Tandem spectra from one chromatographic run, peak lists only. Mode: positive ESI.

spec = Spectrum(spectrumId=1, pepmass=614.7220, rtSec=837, peaks=[(89.054, 30), (99.045, 38), (109.097, 41), (133.085, 34), (134.092, 59), (157.081, 33), (177.112, 100), (178.114, 49), (269.189, 31), (326.009, 34), (344.203, 33), (389.257, 36), (489.265, 30), (555.471, 33), (556.493, 43), (568.353, 46)])

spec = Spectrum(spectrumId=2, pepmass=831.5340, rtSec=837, peaks=[(221.086, 18), (299.066, 12), (308.167, 9), (355.068, 69), (355.090, 10), (356.075, 35), (439.457, 16), (447.285, 9), (459.406, 9), (465.342, 10), (503.091, 17), (503.126, 11), (615.546, 12), (663.455, 11), (669.524, 17), (709.537, 13), (714.584, 13), (735.605, 18), (773.584, 9), (787.152, 10), (790.986, 11), (831.540, 100)])

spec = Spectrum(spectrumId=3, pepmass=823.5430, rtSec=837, peaks=[(117.096, 2), (118.094, 2), (166.122, 2), (175.126, 2), (175.135, 5), (204.154, 2), (219.126, 2), (233.167, 2), (233.179, 2), (291.714, 3), (349.277, 2), (364.049, 2), (370.252, 3), (577.412, 2), (639.478, 2), (674.528, 2), (702.516, 3), (733.560, 2), (735.585, 2), (772.583, 2), (787.795, 2), (823.545, 100)])

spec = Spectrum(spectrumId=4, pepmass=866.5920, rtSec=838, peaks=[(175.139, 3), (208.138, 2), (276.211, 2), (277.005, 2), (370.952, 3), (455.267, 2), (542.659, 2), (583.129, 2), (702.442, 3), (719.974, 2), (722.786, 2), (751.410, 3), (795.552, 2), (804.652, 2), (816.047, 5), (817.078, 3), (822.618, 2), (830.712, 2), (866.589, 100)])

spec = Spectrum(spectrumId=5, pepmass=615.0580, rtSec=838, peaks=[(95.090, 36), (115.080, 94), (123.113, 55), (125.134, 62), (129.096, 34), (133.081, 53), (133.097, 34), (185.151, 38), (212.160, 38), (283.187, 34), (284.265, 38), (339.184, 38), (403.189, 38), (451.257, 55), (514.669, 100), (587.320, 34), (597.410, 40)])

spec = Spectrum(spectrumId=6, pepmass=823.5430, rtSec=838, peaks=[(175.128, 3), (175.135, 2), (228.145, 2), (233.178, 4), (262.705, 2), (293.236, 2), (320.236, 2), (328.768, 3), (349.263, 2), (405.308, 7), (407.309, 3), (440.312, 2), (447.435, 2), (491.315, 2), (523.373, 2), (546.774, 2), (551.840, 2), (562.851, 2), (603.983, 5), (604.453, 2), (710.363, 2), (823.547, 100)])

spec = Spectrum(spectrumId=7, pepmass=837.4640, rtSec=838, peaks=[(69.046, 2), (117.090, 2), (118.093, 2), (173.115, 3), (175.139, 3), (233.178, 10), (252.172, 3), (262.004, 2), (455.250, 2), (487.507, 4), (523.407, 6), (627.624, 4), (651.484, 3), (677.600, 3), (732.478, 5), (766.390, 2), (774.623, 3), (801.722, 3), (818.660, 5), (820.616, 2), (830.502, 4), (837.454, 100)])

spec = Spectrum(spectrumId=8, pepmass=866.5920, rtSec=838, peaks=[(99.079, 2), (187.128, 1), (249.143, 2), (404.232, 2), (435.266, 2), (467.293, 2), (538.274, 2), (547.899, 3), (561.287, 2), (607.378, 1), (767.452, 3), (805.591, 1), (815.538, 2), (821.421, 1), (849.512, 2), (866.600, 100)])

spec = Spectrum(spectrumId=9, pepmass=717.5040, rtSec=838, peaks=[(58.041, 28), (99.082, 32), (117.088, 29), (157.069, 39), (157.132, 77), (158.122, 30), (177.116, 33), (199.122, 29), (296.269, 35), (301.083, 32), (301.286, 61), (327.208, 28), (331.249, 49), (345.248, 32), (350.264, 100), (429.266, 29), (460.410, 41), (533.822, 38), (604.421, 29), (635.938, 33), (675.555, 39), (691.391, 48)])

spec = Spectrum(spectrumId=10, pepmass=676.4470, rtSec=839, peaks=[(100.114, 33), (108.088, 40), (117.102, 48), (143.091, 45), (150.128, 37), (161.114, 35), (263.241, 62), (304.223, 37), (410.752, 80), (437.195, 35), (439.778, 47), (463.298, 37), (475.021, 55), (481.299, 37), (505.331, 77), (506.110, 55), (582.897, 38), (605.393, 100), (608.595, 40), (615.631, 47), (638.397, 37), (641.579, 38)])

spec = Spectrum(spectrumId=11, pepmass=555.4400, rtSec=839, peaks=[(117.091, 29), (119.088, 30), (133.085, 100), (135.120, 29), (177.115, 35), (202.076, 32), (211.062, 29), (271.229, 27), (284.185, 32), (295.170, 36), (300.134, 30), (303.194, 38), (356.355, 36), (371.241, 64), (412.345, 30), (443.750, 35), (537.305, 27), (544.963, 50)])

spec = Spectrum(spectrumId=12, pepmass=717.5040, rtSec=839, peaks=[(81.032, 100), (115.077, 51), (157.100, 46), (157.115, 46), (157.127, 90), (177.120, 73), (207.140, 63), (215.165, 51), (221.179, 51), (235.164, 63), (250.194, 61), (265.164, 56), (274.215, 49), (331.239, 49), (353.681, 54), (365.244, 66), (383.323, 80), (402.112, 46), (495.311, 71), (516.842, 80), (657.562, 59), (699.623, 63)])

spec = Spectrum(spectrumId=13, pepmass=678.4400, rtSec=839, peaks=[(123.083, 59), (193.196, 100), (259.159, 44), (294.199, 63), (311.139, 88), (335.249, 49), (351.223, 54), (402.918, 44), (429.277, 56), (429.827, 59), (431.250, 56), (435.228, 76), (505.331, 56), (567.328, 56), (575.383, 46), (612.209, 78), (619.649, 54), (624.360, 44), (638.337, 49), (638.463, 46), (643.531, 51), (648.170, 61)])

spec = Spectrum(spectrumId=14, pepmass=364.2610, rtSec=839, peaks=[(108.043, 56), (108.061, 38), (145.103, 48), (219.151, 37), (237.118, 100), (279.102, 35)])

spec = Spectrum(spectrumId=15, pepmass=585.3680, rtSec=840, peaks=[(89.060, 56), (97.102, 44), (103.072, 42), (166.090, 60), (173.159, 58), (178.111, 40), (252.998, 73), (284.146, 44), (342.245, 40), (353.991, 47), (368.358, 100), (397.373, 40), (432.773, 67), (488.819, 56), (520.071, 53), (568.485, 44)])

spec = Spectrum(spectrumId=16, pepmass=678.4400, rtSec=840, peaks=[(147.100, 4), (156.105, 4), (185.112, 4), (266.262, 4), (301.157, 4), (398.265, 4), (405.343, 7), (410.273, 5), (439.405, 4), (514.492, 4), (531.499, 7), (615.503, 4), (623.401, 4), (623.433, 5), (660.554, 4), (678.437, 100)])

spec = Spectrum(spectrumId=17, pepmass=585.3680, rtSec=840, peaks=[(279.166, 29), (304.307, 42), (306.303, 51), (329.264, 28), (331.228, 29), (360.373, 43), (371.242, 28), (457.300, 48), (464.426, 28), (543.503, 31), (569.406, 100)])

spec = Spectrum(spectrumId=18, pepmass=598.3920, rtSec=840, peaks=[(82.071, 21), (111.119, 18), (177.109, 34), (205.146, 46), (211.210, 19), (227.109, 20), (253.160, 23), (267.169, 17), (317.202, 24), (327.216, 23), (380.742, 17), (387.237, 18), (431.331, 20), (454.316, 17), (462.799, 18), (473.376, 18), (477.317, 100), (526.470, 18), (571.350, 19), (571.545, 34), (581.446, 20), (582.371, 45)])

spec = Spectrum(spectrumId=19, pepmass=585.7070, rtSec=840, peaks=[(73.066, 100), (109.064, 38), (124.095, 100), (142.092, 51), (222.152, 43), (263.085, 40), (283.240, 43), (400.161, 47), (440.312, 38), (459.458, 96), (541.503, 85), (545.218, 45), (575.654, 53)])

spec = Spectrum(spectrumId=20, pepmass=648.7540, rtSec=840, peaks=[(96.039, 6), (155.046, 7), (177.136, 6), (255.222, 6), (263.040, 6), (265.143, 6), (281.249, 7), (317.215, 11), (341.200, 5), (343.940, 4), (445.290, 5), (452.410, 6), (479.361, 5), (541.424, 6), (551.318, 5), (557.449, 8), (591.101, 6), (607.395, 4), (641.947, 7), (643.133, 5), (648.756, 100)])

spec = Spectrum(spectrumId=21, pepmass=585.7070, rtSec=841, peaks=[(121.105, 30), (179.115, 36), (193.126, 50), (253.150, 70), (295.270, 27), (297.307, 39), (317.210, 30), (341.306, 42), (350.238, 29), (415.152, 100), (438.481, 36), (567.517, 36), (569.435, 62), (575.357, 32)])

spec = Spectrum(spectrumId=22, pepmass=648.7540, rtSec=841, peaks=[(117.088, 93), (173.123, 57), (176.177, 45), (269.251, 41), (287.186, 57), (347.257, 86), (408.298, 43), (453.235, 43), (471.378, 100), (472.451, 45), (503.358, 41), (505.455, 43), (506.451, 41), (563.398, 75), (607.513, 86)])

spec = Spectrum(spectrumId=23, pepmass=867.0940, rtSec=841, peaks=[(198.135, 2), (214.253, 1), (231.163, 2), (234.185, 2), (332.213, 1), (364.289, 1), (375.133, 1), (411.281, 1), (455.320, 1), (487.677, 1), (505.444, 2), (532.269, 1), (617.642, 2), (677.452, 1), (698.460, 1), (823.448, 1), (824.556, 2), (824.807, 1), (850.671, 3), (851.151, 1), (852.007, 2), (867.097, 100)])

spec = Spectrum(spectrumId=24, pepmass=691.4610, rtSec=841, peaks=[(117.096, 4), (163.110, 5), (169.044, 4), (173.157, 8), (199.138, 7), (201.088, 5), (224.129, 4), (239.149, 4), (287.197, 4), (307.157, 4), (324.976, 6), (354.233, 4), (373.099, 5), (380.749, 5), (405.336, 4), (548.503, 5), (554.367, 8), (585.374, 6), (663.368, 5), (664.743, 5), (668.770, 5), (691.468, 100)])

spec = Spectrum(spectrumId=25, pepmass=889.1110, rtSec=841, peaks=[(125.089, 36), (194.099, 63), (310.206, 55), (363.234, 32), (521.402, 61), (675.515, 39), (737.479, 43), (744.470, 54), (760.833, 63), (772.666, 100), (826.985, 32), (861.189, 34), (879.678, 38)])

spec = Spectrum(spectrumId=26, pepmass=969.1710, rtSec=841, peaks=[(207.133, 2), (469.175, 2), (493.400, 3), (631.452, 2), (641.483, 3), (717.484, 3), (805.171, 2), (814.575, 3), (884.560, 3), (967.601, 3), (969.165, 100)])

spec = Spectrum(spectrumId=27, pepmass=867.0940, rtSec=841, peaks=[(59.049, 1), (125.129, 1), (353.252, 1), (450.934, 1), (494.766, 1), (572.157, 1), (590.022, 2), (604.013, 1), (776.997, 2), (826.170, 2), (826.973, 1), (867.091, 100)])

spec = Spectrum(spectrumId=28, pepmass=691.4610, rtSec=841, peaks=[(118.092, 9), (144.090, 7), (165.161, 6), (169.165, 20), (177.111, 6), (250.151, 7), (293.187, 6), (301.079, 12), (460.792, 7), (461.434, 7), (522.317, 9), (525.830, 6), (547.394, 9), (561.362, 7), (566.535, 7), (569.413, 6), (605.411, 7), (610.945, 11), (628.400, 8), (635.085, 9), (668.784, 6), (691.457, 100)])

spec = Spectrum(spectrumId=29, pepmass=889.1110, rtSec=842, peaks=[(138.036, 3), (339.131, 2), (581.188, 2), (598.288, 2), (633.441, 2), (689.524, 3), (786.901, 2), (889.111, 100)])

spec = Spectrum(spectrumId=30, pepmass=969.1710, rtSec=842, peaks=[(159.132, 5), (181.140, 6), (232.050, 5), (483.266, 4), (565.891, 5), (597.408, 4), (622.416, 6), (641.584, 5), (692.784, 10), (732.923, 5), (771.423, 5), (801.487, 5), (815.537, 5), (885.708, 5), (886.458, 5), (887.960, 5), (950.898, 6), (969.174, 100)])

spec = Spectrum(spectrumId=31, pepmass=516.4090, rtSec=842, peaks=[(179.071, 100), (319.333, 19), (347.182, 22), (408.409, 32), (434.442, 32), (471.372, 20), (476.324, 19)])

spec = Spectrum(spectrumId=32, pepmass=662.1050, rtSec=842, peaks=[(97.101, 35), (315.176, 36), (344.710, 38), (350.211, 38), (367.206, 33), (374.222, 41), (380.250, 35), (399.214, 45), (406.301, 55), (423.300, 39), (429.709, 30), (432.259, 38), (435.279, 32), (451.320, 33), (461.296, 97), (490.328, 73), (510.334, 33), (548.353, 47), (551.327, 32), (607.387, 65), (622.405, 39), (641.433, 100)])

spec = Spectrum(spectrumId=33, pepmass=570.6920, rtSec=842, peaks=[(89.064, 26), (133.084, 100), (134.091, 44), (136.073, 23), (177.112, 32), (213.194, 55), (235.246, 23), (269.240, 28), (281.182, 23), (284.290, 33), (327.208, 51), (418.412, 31), (439.314, 26), (487.318, 26), (531.495, 63), (534.518, 24), (535.435, 31), (535.540, 26), (553.541, 58), (554.540, 42)])

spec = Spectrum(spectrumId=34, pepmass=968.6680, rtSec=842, peaks=[(407.311, 2), (523.370, 2), (582.386, 2), (622.566, 3), (700.422, 2), (710.123, 1), (764.531, 2), (805.674, 1), (820.211, 2), (842.674, 1), (877.265, 2), (878.628, 1), (883.718, 1), (924.292, 2), (930.406, 2), (952.480, 1), (968.656, 100)])

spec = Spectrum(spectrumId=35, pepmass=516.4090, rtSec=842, peaks=[(82.999, 43), (139.116, 50), (177.166, 100), (185.151, 39), (206.185, 46), (300.200, 39), (323.324, 39), (330.175, 54), (331.148, 39), (393.263, 48), (395.137, 46), (427.264, 39), (435.141, 39), (444.289, 41), (475.403, 43)])

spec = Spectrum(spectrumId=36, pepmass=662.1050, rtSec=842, peaks=[(157.112, 50), (169.055, 60), (278.166, 19), (351.218, 33), (375.241, 27), (389.255, 31), (403.248, 19), (427.247, 19), (429.289, 17), (432.764, 44), (439.271, 19), (468.305, 24), (490.314, 47), (495.257, 17), (525.346, 19), (540.384, 19), (545.571, 52), (545.850, 19), (565.421, 18), (603.569, 18), (607.414, 100), (613.895, 17)])

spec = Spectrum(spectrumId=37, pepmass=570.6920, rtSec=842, peaks=[(71.011, 26), (89.060, 76), (133.082, 50), (177.110, 27), (178.114, 26), (265.143, 32), (268.260, 26), (286.286, 37), (288.008, 32), (295.224, 30), (304.025, 27), (327.310, 27), (371.098, 28), (371.230, 58), (372.229, 26), (399.337, 26), (409.776, 40), (535.540, 26), (551.687, 26), (552.529, 49), (552.547, 100), (553.529, 39)])

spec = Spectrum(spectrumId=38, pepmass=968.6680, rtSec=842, peaks=[(107.970, 3), (342.340, 3), (426.775, 4), (467.317, 5), (467.938, 3), (532.374, 8), (563.391, 4), (677.299, 5), (749.746, 4), (767.289, 3), (769.036, 4), (783.500, 5), (853.571, 4), (889.119, 4), (926.618, 3), (966.553, 3), (968.667, 100)])

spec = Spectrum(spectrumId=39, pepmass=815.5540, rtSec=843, peaks=[(215.195, 1), (358.148, 1), (815.557, 100)])

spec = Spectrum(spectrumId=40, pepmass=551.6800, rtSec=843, peaks=[(131.077, 56), (133.081, 40), (135.115, 44), (161.128, 42), (217.128, 44), (223.173, 89), (251.162, 67), (311.704, 49), (326.308, 47), (341.938, 100), (346.390, 62), (388.362, 44), (393.323, 42), (470.311, 44), (479.252, 40), (506.466, 40), (510.370, 44), (511.184, 62), (533.406, 56), (534.400, 51)])

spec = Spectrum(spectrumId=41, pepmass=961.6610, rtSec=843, peaks=[(233.176, 4), (239.935, 6), (349.275, 4), (366.354, 3), (415.305, 5), (675.383, 3), (756.489, 5), (785.499, 3), (872.058, 4), (875.548, 7), (932.745, 3), (961.652, 100)])

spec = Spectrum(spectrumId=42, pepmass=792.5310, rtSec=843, peaks=[(97.059, 56), (239.184, 62), (311.201, 59), (313.272, 74), (427.265, 59), (445.296, 100), (536.424, 59), (550.456, 59), (658.725, 53), (683.688, 85), (711.513, 76), (748.589, 65), (750.483, 62), (761.508, 59), (787.160, 74)])

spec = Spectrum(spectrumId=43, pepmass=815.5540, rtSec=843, peaks=[(101.061, 1), (161.030, 1), (533.467, 1), (538.412, 1), (657.359, 1), (769.523, 1), (815.558, 100)])

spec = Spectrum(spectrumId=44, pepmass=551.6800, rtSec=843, peaks=[(121.839, 36), (133.093, 100), (151.153, 42), (175.113, 40), (249.163, 56), (259.136, 42), (264.273, 46), (316.225, 40), (326.098, 50), (368.289, 38), (393.380, 48), (408.447, 100), (467.274, 82), (493.286, 52), (499.484, 50), (510.347, 40), (525.408, 36)])

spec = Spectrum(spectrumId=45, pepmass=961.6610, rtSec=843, peaks=[(189.111, 42), (259.167, 100), (386.320, 39), (484.345, 35), (508.314, 37), (610.372, 72), (628.885, 47), (795.165, 44), (816.573, 42), (894.671, 37), (899.056, 33), (920.917, 47), (944.601, 53), (945.556, 35)])

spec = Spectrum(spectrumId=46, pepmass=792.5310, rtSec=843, peaks=[(158.136, 4), (165.101, 3), (233.176, 3), (282.184, 4), (297.166, 3), (338.200, 5), (387.294, 4), (408.376, 3), (482.297, 8), (510.275, 3), (526.299, 5), (561.372, 3), (575.512, 3), (591.629, 4), (700.331, 3), (711.583, 3), (741.477, 4), (748.587, 4), (774.641, 3), (775.654, 5), (775.707, 3), (792.540, 100)])

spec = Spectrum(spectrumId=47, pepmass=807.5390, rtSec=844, peaks=[(81.031, 1), (321.007, 1), (343.321, 1), (378.184, 1), (505.344, 1), (562.847, 1), (600.713, 1), (635.914, 1), (639.424, 1), (656.435, 1), (660.505, 1), (712.603, 1), (730.484, 1), (766.025, 1), (794.428, 1), (807.546, 100)])

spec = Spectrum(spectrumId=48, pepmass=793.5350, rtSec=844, peaks=[(57.035, 5), (81.075, 6), (101.060, 6), (168.061, 5), (179.094, 5), (210.148, 9), (213.132, 7), (243.906, 5), (312.303, 6), (544.343, 6), (578.401, 16), (591.875, 5), (647.121, 6), (653.787, 11), (680.448, 7), (685.844, 5), (749.627, 7), (763.592, 6), (765.419, 8), (780.076, 6), (781.775, 6), (793.545, 100)])

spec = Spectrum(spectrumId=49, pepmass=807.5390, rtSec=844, peaks=[(59.048, 1), (154.164, 1), (155.080, 1), (244.083, 1), (295.298, 1), (360.296, 1), (434.391, 1), (439.285, 1), (549.578, 2), (561.586, 1), (577.820, 1), (621.913, 1), (626.580, 1), (629.664, 1), (639.634, 1), (708.442, 1), (745.644, 2), (753.631, 2), (765.509, 1), (766.941, 1), (805.779, 1), (807.546, 100)])

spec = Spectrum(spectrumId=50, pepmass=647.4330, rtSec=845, peaks=[(134.046, 32), (243.124, 22), (263.178, 21), (269.254, 21), (291.230, 22), (314.215, 25), (331.225, 26), (355.253, 17), (438.791, 38), (439.777, 31), (441.259, 20), (520.413, 43), (556.366, 23), (582.359, 18), (605.394, 20), (610.422, 17), (611.559, 21), (629.489, 20), (634.423, 31), (639.429, 21), (641.932, 17), (647.437, 100)])

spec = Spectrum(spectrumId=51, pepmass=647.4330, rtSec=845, peaks=[(81.028, 100), (99.080, 48), (100.110, 39), (103.076, 39), (158.094, 48), (175.133, 85), (179.806, 52), (381.744, 72), (389.255, 54), (405.051, 72), (411.257, 52), (412.925, 46), (439.283, 61), (447.281, 52), (461.384, 52), (487.335, 74), (525.854, 52), (533.333, 46), (591.437, 43), (607.464, 93), (629.558, 48), (631.540, 41)])

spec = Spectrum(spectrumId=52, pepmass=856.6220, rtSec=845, peaks=[(89.060, 35), (115.079, 87), (117.094, 49), (175.141, 38), (192.942, 42), (215.136, 69), (233.182, 100), (236.147, 47), (256.166, 80), (291.226, 49), (292.208, 38), (363.297, 44), (418.291, 55), (419.689, 44), (459.933, 35), (497.313, 45), (578.505, 60), (601.395, 65), (626.303, 36), (737.512, 49), (769.657, 98), (805.531, 60)])

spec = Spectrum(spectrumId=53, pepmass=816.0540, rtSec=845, peaks=[(69.042, 2), (117.025, 2), (275.183, 2), (323.337, 2), (342.305, 2), (407.253, 3), (461.241, 2), (523.386, 2), (523.402, 2), (538.786, 2), (550.103, 3), (550.855, 2), (557.286, 2), (586.049, 4), (586.109, 4), (659.084, 2), (765.495, 3), (771.537, 2), (783.270, 3), (799.751, 2), (808.381, 3), (816.047, 100)])

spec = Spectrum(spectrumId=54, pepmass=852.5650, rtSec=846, peaks=[(115.076, 3), (117.087, 3), (118.094, 3), (175.134, 5), (195.149, 3), (233.167, 3), (262.195, 4), (270.708, 3), (291.224, 9), (331.261, 9), (454.101, 4), (571.795, 9), (615.345, 4), (660.398, 3), (705.167, 3), (707.136, 6), (720.824, 8), (735.717, 5), (790.601, 8), (793.385, 3), (795.547, 3), (852.565, 100)])

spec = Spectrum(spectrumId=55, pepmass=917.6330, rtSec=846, peaks=[(441.288, 4), (490.312, 4), (498.254, 6), (534.019, 4), (587.411, 4), (619.096, 4), (619.883, 5), (761.539, 5), (855.014, 4), (895.958, 4), (917.642, 100)])

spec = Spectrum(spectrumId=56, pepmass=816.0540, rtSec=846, peaks=[(107.968, 1), (117.078, 2), (157.104, 3), (222.081, 1), (363.337, 1), (383.197, 1), (396.257, 3), (407.299, 2), (543.181, 1), (552.322, 1), (583.445, 2), (631.321, 2), (647.689, 2), (727.492, 2), (773.597, 2), (780.528, 2), (798.659, 2), (800.537, 2), (816.057, 100)])

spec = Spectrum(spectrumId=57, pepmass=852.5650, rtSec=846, peaks=[(115.078, 3), (118.096, 2), (159.140, 2), (173.118, 2), (197.099, 2), (262.716, 5), (315.246, 2), (424.336, 2), (522.434, 3), (556.883, 2), (618.493, 4), (657.499, 2), (697.113, 3), (805.895, 2), (807.891, 2), (852.566, 100)])

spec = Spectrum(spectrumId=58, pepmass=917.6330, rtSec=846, peaks=[(331.230, 4), (365.716, 4), (391.244, 3), (514.207, 3), (537.305, 5), (544.369, 4), (555.169, 3), (596.782, 3), (632.394, 5), (689.417, 3), (689.851, 4), (731.792, 4), (734.324, 3), (798.782, 4), (799.515, 5), (847.658, 3), (884.523, 3), (917.626, 100)])

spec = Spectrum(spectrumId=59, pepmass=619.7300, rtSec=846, peaks=[(89.061, 57), (104.109, 84), (280.236, 54), (305.205, 70), (307.292, 70), (309.121, 89), (382.296, 57), (419.285, 65), (437.232, 65), (460.105, 100), (463.293, 54), (467.313, 78), (534.444, 49), (534.863, 70), (546.533, 54), (551.427, 65), (579.388, 76), (585.379, 51)])

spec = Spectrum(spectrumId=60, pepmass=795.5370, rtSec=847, peaks=[(101.063, 42), (118.089, 47), (138.094, 53), (159.148, 88), (177.133, 56), (246.140, 56), (310.198, 47), (472.420, 70), (477.984, 51), (479.398, 47), (545.358, 44), (549.194, 58), (549.401, 58), (589.888, 100), (636.530, 49), (654.122, 47), (690.607, 63), (739.461, 51), (765.536, 42), (768.489, 72), (768.986, 42), (777.566, 42)])

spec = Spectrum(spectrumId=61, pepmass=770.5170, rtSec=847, peaks=[(232.162, 2), (297.234, 3), (328.269, 3), (427.272, 3), (497.328, 2), (498.376, 2), (527.645, 2), (574.889, 4), (601.544, 3), (614.892, 4), (617.328, 3), (656.116, 3), (675.411, 3), (685.476, 4), (689.555, 3), (705.316, 3), (706.777, 3), (707.468, 2), (725.454, 3), (727.411, 5), (749.480, 3), (770.520, 100)])

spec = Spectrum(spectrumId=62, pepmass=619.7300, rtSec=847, peaks=[(131.064, 64), (210.134, 64), (225.141, 92), (227.195, 64), (227.205, 100), (269.211, 64), (297.215, 71), (319.217, 92), (428.364, 88), (450.370, 78), (470.137, 85), (510.002, 71), (537.912, 64), (541.113, 78), (579.410, 88), (579.526, 85), (583.531, 74)])

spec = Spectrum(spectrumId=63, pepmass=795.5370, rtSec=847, peaks=[(117.094, 47), (169.094, 58), (185.121, 100), (249.144, 50), (409.284, 66), (492.839, 87), (570.344, 50), (602.937, 68), (637.409, 50), (668.627, 47), (769.499, 53), (778.572, 66), (779.545, 47), (782.507, 47)])

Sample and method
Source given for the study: cover crops
Preparation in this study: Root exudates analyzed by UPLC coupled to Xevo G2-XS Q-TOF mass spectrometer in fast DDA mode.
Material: root exudate
Study: CoverCrop RootExudates LCMS/MS DDA
Keywords: cover crops
